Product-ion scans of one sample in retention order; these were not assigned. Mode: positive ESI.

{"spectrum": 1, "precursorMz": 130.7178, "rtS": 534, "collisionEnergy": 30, "peaks": {"72.081": 10000, "60.056": 3794, "114.103": 3081, "97.076": 519}}

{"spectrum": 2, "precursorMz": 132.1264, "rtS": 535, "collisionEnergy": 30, "peaks": {"73.084": 10000, "72.081": 5820, "60.056": 5151, "115.106": 3633, "61.053": 1050, "61.059": 1024, "98.080": 344}}

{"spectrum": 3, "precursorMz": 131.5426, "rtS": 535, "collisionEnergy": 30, "peaks": {"72.081": 10000, "60.056": 4153, "114.103": 2620, "73.084": 315}}

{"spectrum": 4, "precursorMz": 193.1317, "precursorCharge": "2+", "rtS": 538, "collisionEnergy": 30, "peaks": {"193.132": 10000, "70.065": 1669, "149.598": 1625, "229.154": 1581, "112.087": 753, "58.065": 519, "60.081": 515, "59.073": 492, "124.076": 450, "175.119": 437, "112.579": 330, "135.582": 316, "270.157": 293, "228.171": 275}}

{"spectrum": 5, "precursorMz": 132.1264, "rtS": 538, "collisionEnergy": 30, "peaks": {"73.084": 10000, "72.081": 5234, "60.056": 4502, "115.106": 3865, "61.053": 1193, "61.059": 1143, "98.079": 633}}

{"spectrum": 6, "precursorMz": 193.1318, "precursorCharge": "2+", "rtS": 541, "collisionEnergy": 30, "peaks": {"193.132": 10000, "70.065": 1740, "149.598": 1520, "229.155": 1411, "112.087": 733, "60.081": 523, "58.065": 452, "59.073": 421, "124.076": 421, "175.119": 389, "228.171": 312, "270.156": 310, "112.579": 277, "135.582": 247}}

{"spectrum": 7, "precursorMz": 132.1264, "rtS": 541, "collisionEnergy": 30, "peaks": {"73.084": 10000, "72.081": 4836, "60.056": 3894, "115.107": 3477, "61.059": 984, "61.053": 889, "98.080": 657}}

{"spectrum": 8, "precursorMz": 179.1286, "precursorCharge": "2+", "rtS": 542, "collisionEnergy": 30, "peaks": {"84.081": 10000, "179.129": 6558, "228.171": 6216, "229.155": 4934, "147.613": 4861, "340.223": 2433, "152.071": 2305, "85.065": 2200, "76.022": 1854, "67.054": 1613, "92.078": 1063, "115.041": 939, "169.098": 859, "70.065": 854}}

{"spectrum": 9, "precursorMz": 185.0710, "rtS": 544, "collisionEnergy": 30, "peaks": {"87.100": 10000, "125.000": 4116, "126.003": 2554, "61.084": 1350, "60.081": 992, "84.081": 489, "86.097": 397}}

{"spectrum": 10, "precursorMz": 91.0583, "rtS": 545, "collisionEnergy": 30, "peaks": {"91.058": 10000, "73.048": 511}}

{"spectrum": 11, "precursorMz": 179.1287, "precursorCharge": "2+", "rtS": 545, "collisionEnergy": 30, "peaks": {"84.081": 10000, "228.171": 6211, "179.129": 6055, "229.154": 4626, "147.613": 4087, "340.224": 2576, "152.071": 2445, "85.065": 2195, "67.054": 1482, "92.078": 1239, "169.097": 867, "70.065": 797, "142.086": 736, "60.081": 657}}

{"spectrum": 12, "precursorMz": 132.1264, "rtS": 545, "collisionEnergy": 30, "peaks": {"73.084": 10000, "72.081": 5757, "60.056": 4514, "115.107": 3433, "61.059": 911, "61.053": 848, "98.080": 594}}

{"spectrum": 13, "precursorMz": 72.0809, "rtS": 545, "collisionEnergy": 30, "peaks": {"72.081": 10000, "55.055": 172}}

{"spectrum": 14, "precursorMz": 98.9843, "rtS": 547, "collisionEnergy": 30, "peaks": {"98.984": 10000}}

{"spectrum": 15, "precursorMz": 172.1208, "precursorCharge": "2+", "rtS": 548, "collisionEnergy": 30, "peaks": {"169.134": 10000, "84.081": 9009, "172.121": 6406, "214.155": 6006, "140.605": 5679, "126.055": 5293, "215.139": 3442, "67.054": 2610, "326.207": 2590, "197.129": 2400, "85.065": 2053, "98.060": 1575, "70.065": 1428, "72.081": 1187}}

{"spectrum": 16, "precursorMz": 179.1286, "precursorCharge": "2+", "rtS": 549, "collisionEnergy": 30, "peaks": {"84.081": 10000, "228.171": 6138, "179.129": 6118, "229.155": 4355, "147.613": 4297, "340.224": 2179, "152.071": 2090, "85.065": 1964, "67.054": 1431, "70.065": 939, "169.097": 833, "92.078": 774, "183.150": 648, "142.086": 599}}

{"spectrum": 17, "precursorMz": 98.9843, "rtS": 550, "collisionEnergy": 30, "peaks": {"98.984": 10000}}

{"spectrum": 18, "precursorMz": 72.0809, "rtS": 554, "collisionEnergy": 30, "peaks": {"72.081": 10000, "55.055": 183}}

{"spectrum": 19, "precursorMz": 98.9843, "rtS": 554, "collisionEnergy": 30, "peaks": {"98.984": 10000, "99.056": 69}}

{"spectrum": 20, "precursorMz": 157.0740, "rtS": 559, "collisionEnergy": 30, "peaks": {"111.075": 10000, "110.071": 2377, "96.064": 576}}

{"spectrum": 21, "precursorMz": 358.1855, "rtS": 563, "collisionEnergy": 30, "peaks": {"184.074": 10000, "175.119": 735}}

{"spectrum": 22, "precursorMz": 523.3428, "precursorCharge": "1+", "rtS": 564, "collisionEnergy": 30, "peaks": {"175.119": 10000}}

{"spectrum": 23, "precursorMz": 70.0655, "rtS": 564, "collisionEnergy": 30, "peaks": {"70.065": 10000, "68.050": 152}}

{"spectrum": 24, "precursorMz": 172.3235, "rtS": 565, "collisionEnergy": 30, "peaks": {"140.665": 10000, "119.764": 9261, "169.645": 8552, "89.070": 8478, "79.643": 8448, "130.095": 7918}}

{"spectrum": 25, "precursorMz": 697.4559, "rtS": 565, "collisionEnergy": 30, "peaks": {"175.119": 10000, "349.231": 2222}}

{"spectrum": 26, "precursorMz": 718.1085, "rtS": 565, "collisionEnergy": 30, "peaks": {"422.779": 10000, "168.184": 9678, "367.532": 9316, "65.213": 9194, "91.469": 9028, "70.694": 8291, "59.254": 8188}}

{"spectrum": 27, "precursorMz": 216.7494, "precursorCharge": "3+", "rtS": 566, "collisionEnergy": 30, "peaks": {"143.999": 10000, "142.996": 7166, "161.026": 6596, "160.022": 5413, "146.081": 2583, "96.053": 2016, "95.049": 1898, "114.092": 1684, "60.056": 928, "72.081": 789, "53.039": 642, "106.048": 633, "70.066": 579, "114.103": 568}}

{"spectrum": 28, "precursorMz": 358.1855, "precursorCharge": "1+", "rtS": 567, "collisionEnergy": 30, "peaks": {"184.074": 10000, "175.119": 778}}

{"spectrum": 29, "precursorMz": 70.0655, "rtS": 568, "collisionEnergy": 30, "peaks": {"70.065": 10000, "68.050": 187}}

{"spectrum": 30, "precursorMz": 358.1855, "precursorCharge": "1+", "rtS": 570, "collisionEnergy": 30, "peaks": {"184.074": 10000, "175.119": 709}}

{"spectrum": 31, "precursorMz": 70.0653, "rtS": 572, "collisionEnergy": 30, "peaks": {"70.065": 10000, "68.050": 187}}

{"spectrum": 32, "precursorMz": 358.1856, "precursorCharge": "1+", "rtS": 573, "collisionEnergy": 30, "peaks": {"184.074": 10000, "175.119": 696}}

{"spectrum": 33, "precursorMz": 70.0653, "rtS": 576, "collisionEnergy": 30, "peaks": {"70.065": 10000, "68.050": 171}}

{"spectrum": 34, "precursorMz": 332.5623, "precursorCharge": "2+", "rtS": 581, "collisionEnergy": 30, "peaks": {"123.055": 10000, "136.062": 6909, "428.037": 1588, "97.029": 1171, "348.071": 700, "232.083": 580, "124.059": 328}}

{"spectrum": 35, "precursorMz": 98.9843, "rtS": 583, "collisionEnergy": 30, "peaks": {"98.984": 10000, "99.044": 90, "99.056": 55}}

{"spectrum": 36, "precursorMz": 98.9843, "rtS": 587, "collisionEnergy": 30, "peaks": {"98.984": 10000, "99.056": 272, "99.092": 52}}

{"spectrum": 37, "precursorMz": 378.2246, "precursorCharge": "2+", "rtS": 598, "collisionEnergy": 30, "peaks": {"378.224": 10000, "313.703": 2292, "70.065": 2097, "334.708": 879, "369.219": 792, "270.187": 737, "203.103": 500, "314.204": 419, "102.055": 341, "213.440": 299, "518.311": 276, "369.714": 235, "490.313": 233, "112.087": 233}}

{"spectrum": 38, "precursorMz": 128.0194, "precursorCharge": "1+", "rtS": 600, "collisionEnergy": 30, "peaks": {"82.065": 10000, "118.036": 5849, "83.940": 4157}}

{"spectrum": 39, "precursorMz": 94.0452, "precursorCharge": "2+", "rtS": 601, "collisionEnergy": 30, "peaks": {"71.029": 10000, "80.034": 2766, "71.530": 966, "62.024": 366}}

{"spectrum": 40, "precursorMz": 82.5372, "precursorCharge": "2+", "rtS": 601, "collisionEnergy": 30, "peaks": {"71.029": 10000, "80.034": 2727, "71.530": 1090, "100.024": 871, "62.024": 509}}

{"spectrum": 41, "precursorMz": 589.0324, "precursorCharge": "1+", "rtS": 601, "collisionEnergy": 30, "peaks": {"444.990": 10000, "330.958": 5610, "314.952": 2185, "332.963": 1218, "312.947": 1153, "236.941": 890, "426.980": 614, "254.952": 568, "365.022": 465, "97.029": 421, "380.983": 421, "589.031": 328}}

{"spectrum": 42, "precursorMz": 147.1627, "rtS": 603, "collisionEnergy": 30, "peaks": {"73.084": 10000, "72.081": 8433, "113.116": 3843, "130.142": 1515, "58.066": 450, "130.050": 399}}

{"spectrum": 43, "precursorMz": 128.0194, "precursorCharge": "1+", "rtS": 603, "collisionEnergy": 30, "peaks": {"82.065": 10000, "78.809": 4701}}

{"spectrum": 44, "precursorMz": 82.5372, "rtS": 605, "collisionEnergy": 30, "peaks": {"71.029": 10000, "80.034": 2452, "55.055": 1418, "56.050": 1412}}

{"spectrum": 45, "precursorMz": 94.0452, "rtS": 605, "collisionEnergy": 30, "peaks": {"71.029": 10000, "80.034": 3342, "53.954": 743}}

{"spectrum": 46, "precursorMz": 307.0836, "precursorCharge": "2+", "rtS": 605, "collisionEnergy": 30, "peaks": {"130.050": 10000, "84.044": 9697, "231.044": 3401, "177.033": 2688, "355.074": 2568, "76.039": 2433, "235.021": 1775, "179.049": 1570, "243.044": 1156, "275.567": 985, "257.077": 970, "131.044": 660, "162.022": 659, "211.021": 629}}

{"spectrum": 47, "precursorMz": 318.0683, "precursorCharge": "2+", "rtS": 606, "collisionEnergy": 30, "peaks": {"190.098": 10000, "238.119": 8257, "84.045": 7285, "130.050": 6362, "282.109": 4111, "318.068": 3933, "156.077": 3711, "286.552": 3586, "300.120": 3198, "253.547": 2939, "220.108": 2405, "76.040": 2321, "346.055": 1992, "181.061": 1979}}

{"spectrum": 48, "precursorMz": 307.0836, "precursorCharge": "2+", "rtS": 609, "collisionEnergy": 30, "peaks": {"130.050": 10000, "84.045": 9297, "231.044": 3147, "355.075": 2441, "177.033": 2394, "76.039": 2183, "235.021": 1635, "179.049": 1599, "243.043": 935, "275.568": 928, "257.077": 800, "298.570": 739, "307.084": 618, "131.044": 580}}

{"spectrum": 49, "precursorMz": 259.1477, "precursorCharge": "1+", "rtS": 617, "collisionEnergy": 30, "peaks": {"98.984": 10000, "105.111": 9736, "70.065": 7002, "104.107": 6260, "139.982": 6104, "53.922": 5850}}

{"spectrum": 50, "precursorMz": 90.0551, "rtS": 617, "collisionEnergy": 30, "peaks": {"72.081": 10000}}

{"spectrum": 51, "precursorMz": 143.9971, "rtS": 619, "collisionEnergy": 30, "peaks": {"98.060": 10000, "113.930": 5596, "105.083": 4833}}

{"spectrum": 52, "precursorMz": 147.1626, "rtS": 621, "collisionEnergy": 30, "peaks": {"72.081": 10000, "73.084": 9380, "113.116": 4624, "130.142": 1890, "58.065": 500, "76.095": 382, "84.045": 343, "59.069": 305}}

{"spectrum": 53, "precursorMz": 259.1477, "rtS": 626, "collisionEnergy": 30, "peaks": {"84.960": 10000, "89.715": 5034, "226.439": 4849, "60.905": 4573, "226.413": 4558, "52.806": 4548, "63.209": 4272}}

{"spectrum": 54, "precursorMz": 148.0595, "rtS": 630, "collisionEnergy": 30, "peaks": {"84.045": 10000, "73.085": 5776, "106.333": 5498, "125.393": 4653, "54.560": 4641, "83.511": 4526}}

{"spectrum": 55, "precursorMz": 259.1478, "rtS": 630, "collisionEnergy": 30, "peaks": {"218.571": 10000, "208.113": 4919, "115.768": 4829, "208.419": 4668}}

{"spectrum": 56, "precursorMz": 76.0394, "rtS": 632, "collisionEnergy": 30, "peaks": {"76.039": 10000, "58.065": 5640}}

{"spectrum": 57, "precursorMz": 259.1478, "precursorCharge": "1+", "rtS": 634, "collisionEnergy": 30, "peaks": {"217.313": 10000, "109.603": 2937, "231.074": 2332, "50.678": 1901}}

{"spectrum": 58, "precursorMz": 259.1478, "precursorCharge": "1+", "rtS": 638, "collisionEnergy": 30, "peaks": {"220.107": 10000, "220.129": 7822, "105.002": 7114, "51.398": 5869}}

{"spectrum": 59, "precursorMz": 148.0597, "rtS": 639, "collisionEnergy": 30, "peaks": {"84.045": 10000, "148.060": 3252, "73.084": 2903, "89.023": 1698}}

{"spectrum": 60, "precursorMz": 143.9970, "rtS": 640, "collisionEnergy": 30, "peaks": {"98.060": 10000, "52.753": 6025, "92.175": 5542}}

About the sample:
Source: Arabidopsis thaliana
MS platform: Thermo Q Exactive HF hybrid Orbitrap
Method: HILIC amide, positive mode
Material: plant tissue
Study: Arabidopsis Nit1 knockout metabolomics
